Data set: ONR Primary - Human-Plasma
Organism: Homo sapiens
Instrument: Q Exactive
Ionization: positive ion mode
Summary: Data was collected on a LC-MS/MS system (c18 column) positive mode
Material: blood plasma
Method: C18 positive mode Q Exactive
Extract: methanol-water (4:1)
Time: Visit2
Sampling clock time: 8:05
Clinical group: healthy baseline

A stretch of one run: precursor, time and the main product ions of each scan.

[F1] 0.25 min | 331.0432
56.965 (31), 80.948 (86), 82.945 (63), 96.922 (100), 98.919 (29), 225.055 (53), 243.065 (67), 269.044 (25), 287.054 (78), 305.065 (26)

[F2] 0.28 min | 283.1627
74.097 (2), 96.922 (3), 140.068 (52), 150.078 (2), 166.084 (100), 167.087 (3), 283.163 (11)

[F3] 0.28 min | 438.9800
62.982 (4), 80.948 (11), 96.922 (2), 135.003 (3), 199.990 (4), 255.034 (2), 323.020 (3), 381.023 (15), 403.008 (100), 404.010 (6)

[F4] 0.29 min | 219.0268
80.948 (7), 82.945 (100), 85.029 (36), 90.977 (21), 98.975 (13), 116.986 (14), 134.996 (8), 159.051 (30), 159.065 (7), 177.061 (26)

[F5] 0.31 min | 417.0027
62.982 (5), 80.948 (6), 199.991 (33), 255.033 (11), 269.049 (4), 323.021 (5), 337.036 (6), 359.044 (9), 381.026 (100), 382.030 (5)

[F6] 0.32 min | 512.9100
80.948 (48), 91.913 (9), 96.922 (7), 174.208 (7), 381.025 (16), 396.991 (100), 454.949 (40), 462.144 (7)

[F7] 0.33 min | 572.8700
67.981 (5), 80.948 (13), 139.076 (6), 199.990 (13), 269.047 (9), 359.044 (7), 381.025 (100), 396.992 (41), 403.011 (8), 456.945 (10)

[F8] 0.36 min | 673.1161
199.991 (12), 203.077 (4), 204.025 (10), 247.067 (2), 279.056 (2), 315.079 (63), 316.085 (4), 337.062 (100), 338.064 (6), 381.026 (27)

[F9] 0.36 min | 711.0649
78.016 (6), 178.010 (7), 203.076 (18), 204.024 (21), 231.952 (5), 279.056 (8), 337.062 (100), 353.035 (12), 354.835 (6), 375.015 (8)

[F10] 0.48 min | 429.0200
56.965 (4), 199.075 (5), 217.087 (6), 225.055 (27), 243.065 (31), 269.044 (8), 287.054 (60), 305.066 (18), 331.045 (100), 396.061 (4)

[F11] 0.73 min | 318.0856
72.101 (8), 98.945 (8), 126.998 (9), 180.017 (9), 184.048 (15), 231.056 (37), 259.077 (10), 289.062 (20), 290.065 (12), 318.090 (100)

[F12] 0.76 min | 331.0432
56.965 (43), 125.107 (12), 199.075 (28), 225.055 (73), 243.065 (73), 261.075 (17), 269.044 (44), 287.055 (100), 305.065 (33), 331.047 (48)

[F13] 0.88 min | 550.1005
51.948 (5), 60.017 (6), 144.001 (6), 146.061 (13), 188.071 (100), 205.097 (36), 414.137 (6)

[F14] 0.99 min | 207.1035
118.065 (6), 145.084 (10), 146.060 (12), 147.016 (6), 147.064 (70), 149.059 (8), 175.031 (13), 189.074 (100), 190.077 (7)

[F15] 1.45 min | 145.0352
84.960 (24), 97.008 (11), 102.970 (5), 118.065 (15), 120.981 (2), 122.019 (100)

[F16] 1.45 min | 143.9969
56.965 (3), 84.960 (100), 97.008 (11), 102.970 (23), 120.024 (29), 120.981 (13), 122.019 (37)

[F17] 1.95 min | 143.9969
56.965 (3), 84.960 (100), 97.008 (16), 102.970 (22), 120.024 (32), 120.981 (11), 122.019 (39)

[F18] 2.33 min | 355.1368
80.038 (4), 175.008 (5), 190.123 (22), 191.126 (6), 214.822 (6), 299.330 (5), 334.837 (5), 355.137 (100)

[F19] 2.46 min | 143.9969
56.965 (3), 78.997 (3), 84.960 (100), 97.008 (16), 102.013 (3), 102.970 (26), 120.024 (41), 120.981 (13), 122.019 (55)

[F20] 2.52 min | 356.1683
56.592 (2), 63.530 (2), 67.470 (2), 90.977 (3), 146.578 (2), 180.479 (3), 356.170 (100)

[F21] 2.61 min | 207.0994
84.960 (93), 102.970 (18), 120.980 (7), 125.083 (4), 125.986 (5), 143.997 (31), 149.060 (5), 187.864 (4), 207.099 (100)

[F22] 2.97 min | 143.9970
56.965 (4), 78.997 (4), 79.018 (7), 84.960 (100), 97.008 (21), 102.970 (24), 120.024 (51), 120.981 (11), 122.019 (73)

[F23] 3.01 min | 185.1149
84.960 (100), 91.912 (6), 102.970 (23), 120.980 (7), 134.012 (5), 143.997 (17), 162.007 (19), 185.115 (60)

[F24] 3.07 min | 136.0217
57.955 (2), 65.972 (2), 76.929 (3), 91.054 (7), 107.049 (3), 107.085 (5), 136.022 (100)

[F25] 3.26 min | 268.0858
52.985 (4), 227.059 (38), 245.046 (8), 245.070 (100), 263.080 (43)

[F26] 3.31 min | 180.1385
56.965 (100), 97.991 (43), 113.964 (2), 116.002 (40), 116.972 (18), 134.012 (33), 139.988 (2), 140.068 (9), 152.023 (6), 180.138 (34)

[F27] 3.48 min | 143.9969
60.958 (5), 78.997 (5), 79.018 (7), 84.960 (100), 88.023 (8), 97.008 (19), 102.970 (24), 120.024 (46), 120.981 (12), 122.019 (73)

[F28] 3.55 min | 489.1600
75.978 (2), 271.152 (3), 321.324 (2), 453.187 (9), 489.163 (100)

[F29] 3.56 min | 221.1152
70.101 (5), 90.977 (13), 134.013 (8), 156.969 (9), 161.132 (6), 221.115 (100)

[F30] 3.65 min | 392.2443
90.873 (6), 142.093 (7), 246.185 (36), 392.243 (100)

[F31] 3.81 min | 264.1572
53.066 (5), 121.918 (6), 232.170 (12), 264.157 (100)

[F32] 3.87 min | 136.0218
67.055 (3), 79.054 (5), 91.055 (5), 93.070 (6), 95.086 (3), 107.049 (5), 107.086 (7), 109.076 (3), 121.089 (6), 136.022 (100)

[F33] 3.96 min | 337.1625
80.948 (17), 91.913 (5), 112.031 (5), 135.911 (5), 193.960 (5), 202.026 (5), 272.754 (4), 320.221 (7), 337.162 (100)

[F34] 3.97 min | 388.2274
97.011 (9), 137.042 (6), 179.049 (9), 210.186 (100), 211.188 (7), 240.196 (6), 251.146 (9), 268.173 (36), 296.165 (6), 388.227 (40)

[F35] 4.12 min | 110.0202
55.055 (4), 67.055 (24), 69.034 (3), 69.045 (4), 72.938 (4), 79.055 (3), 81.070 (3), 83.060 (3), 87.004 (100), 96.009 (21)

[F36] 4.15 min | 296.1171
84.960 (11), 176.938 (17), 204.933 (29), 214.918 (12), 232.928 (100), 250.939 (73), 255.091 (16), 273.100 (51), 291.111 (42)

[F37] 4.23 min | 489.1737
91.911 (6), 172.943 (33), 190.954 (24), 195.960 (7), 345.173 (8), 363.184 (6), 407.119 (19), 425.129 (35), 443.142 (100), 444.143 (5)

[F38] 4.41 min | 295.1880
80.869 (5), 162.066 (6), 243.130 (5), 277.171 (5), 295.188 (100)

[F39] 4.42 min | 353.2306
161.133 (5), 189.908 (3), 230.141 (3), 255.212 (3), 353.230 (100)

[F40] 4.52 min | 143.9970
56.965 (14), 60.958 (12), 79.018 (87), 84.960 (95), 88.023 (61), 97.008 (22), 102.970 (27), 120.024 (38), 121.966 (30), 122.019 (100)

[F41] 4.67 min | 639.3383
98.874 (6), 99.044 (7), 205.101 (7), 253.195 (100), 254.197 (8), 271.206 (41), 288.292 (6), 447.236 (10)

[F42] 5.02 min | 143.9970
62.929 (16), 70.013 (15), 79.018 (94), 84.960 (100), 88.023 (75), 97.008 (16), 102.970 (22), 120.024 (26), 121.966 (94), 122.019 (74)

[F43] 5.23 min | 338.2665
53.046 (3), 84.987 (4), 85.055 (4), 87.051 (4), 230.110 (3), 297.136 (13), 315.148 (8), 326.036 (5), 333.159 (21), 338.267 (100)

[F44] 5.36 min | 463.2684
76.109 (2), 413.202 (3), 416.105 (3), 439.000 (3), 463.268 (100)

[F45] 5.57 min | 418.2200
119.086 (100), 120.089 (69), 121.092 (20), 140.038 (13)

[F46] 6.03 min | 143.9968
56.965 (14), 62.929 (19), 70.013 (15), 79.018 (100), 84.960 (74), 88.023 (68), 102.970 (13), 120.023 (12), 121.966 (96), 122.019 (47)

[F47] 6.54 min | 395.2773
79.010 (5), 395.279 (100)

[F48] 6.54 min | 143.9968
56.965 (11), 62.929 (18), 70.013 (12), 79.018 (77), 84.960 (35), 88.023 (48), 102.970 (11), 120.965 (11), 121.966 (100), 122.019 (18)

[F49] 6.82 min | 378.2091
50.028 (5), 51.895 (6), 65.962 (6), 129.034 (8), 140.037 (29), 335.167 (61), 337.181 (100), 353.179 (9), 355.193 (74)

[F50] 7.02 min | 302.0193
70.065 (27), 71.929 (6), 72.937 (13), 90.948 (11), 112.099 (100), 114.935 (6), 130.966 (5), 157.006 (5), 243.006 (5), 302.018 (11)

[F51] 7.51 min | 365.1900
279.104 (12), 281.120 (26), 283.135 (14), 299.129 (24), 301.145 (100), 302.149 (9), 319.156 (83), 324.162 (9), 337.166 (9), 347.294 (10)

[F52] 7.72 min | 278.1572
80.948 (14), 81.070 (6), 90.976 (4), 95.086 (4), 157.167 (4), 219.056 (5), 278.157 (100)

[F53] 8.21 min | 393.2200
72.937 (4), 80.948 (4), 231.948 (4), 307.134 (17), 309.150 (22), 311.167 (8), 327.161 (21), 329.177 (100), 330.180 (6), 347.188 (32)

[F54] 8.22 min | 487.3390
57.070 (44), 90.976 (16), 245.149 (20), 263.047 (35), 263.160 (11), 319.109 (55), 331.685 (8), 375.173 (100), 431.234 (9), 487.341 (15)

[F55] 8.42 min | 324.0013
158.959 (9), 181.951 (9), 196.998 (26), 198.953 (14), 212.969 (16), 239.008 (11), 264.989 (100), 281.989 (8), 283.000 (8), 324.002 (15)

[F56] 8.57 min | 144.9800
62.929 (20), 103.956 (10), 120.965 (2), 121.966 (100), 144.982 (4)

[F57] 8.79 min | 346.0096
70.065 (21), 72.938 (6), 90.948 (8), 99.948 (6), 112.099 (100), 114.935 (7), 157.006 (5), 174.009 (7), 229.998 (6), 302.018 (30)

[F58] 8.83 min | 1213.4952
59.084 (6), 70.054 (5), 102.878 (5), 287.907 (6), 309.121 (50), 331.103 (100), 343.103 (28), 1140.078 (7)

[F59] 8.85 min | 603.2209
80.068 (5), 279.196 (7), 288.793 (7), 291.110 (100), 295.107 (6), 309.121 (24), 317.090 (12), 352.053 (6), 358.972 (7), 375.796 (7)

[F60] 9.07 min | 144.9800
62.929 (21), 103.955 (11), 120.965 (7), 121.966 (100), 122.964 (3), 144.982 (4)

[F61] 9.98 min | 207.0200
115.964 (100), 116.973 (6), 133.975 (34), 156.991 (5), 165.991 (5), 184.001 (10)

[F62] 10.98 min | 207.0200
115.964 (100), 116.972 (4), 133.975 (42), 156.991 (5), 165.991 (7), 184.002 (12)

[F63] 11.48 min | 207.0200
115.964 (100), 116.973 (4), 133.975 (39), 156.991 (6), 165.991 (6), 184.001 (12)

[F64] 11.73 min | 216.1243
93.045 (3), 133.076 (3), 133.930 (4), 134.071 (21), 148.087 (22), 151.940 (5), 174.103 (17), 175.098 (16), 189.113 (3), 216.127 (100)

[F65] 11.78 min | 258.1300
58.066 (10), 80.948 (11), 91.910 (6), 122.952 (5), 140.068 (100), 216.089 (5), 216.126 (14), 216.149 (6), 217.107 (5), 240.125 (6)

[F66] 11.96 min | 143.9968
56.965 (14), 62.929 (20), 79.018 (84), 84.960 (80), 88.023 (55), 102.970 (17), 120.965 (35), 120.980 (9), 121.966 (100), 122.019 (28)

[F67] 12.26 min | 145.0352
62.929 (6), 84.960 (21), 97.008 (10), 102.970 (6), 103.955 (4), 120.981 (2), 121.966 (32), 122.019 (100), 140.030 (2), 145.036 (2)
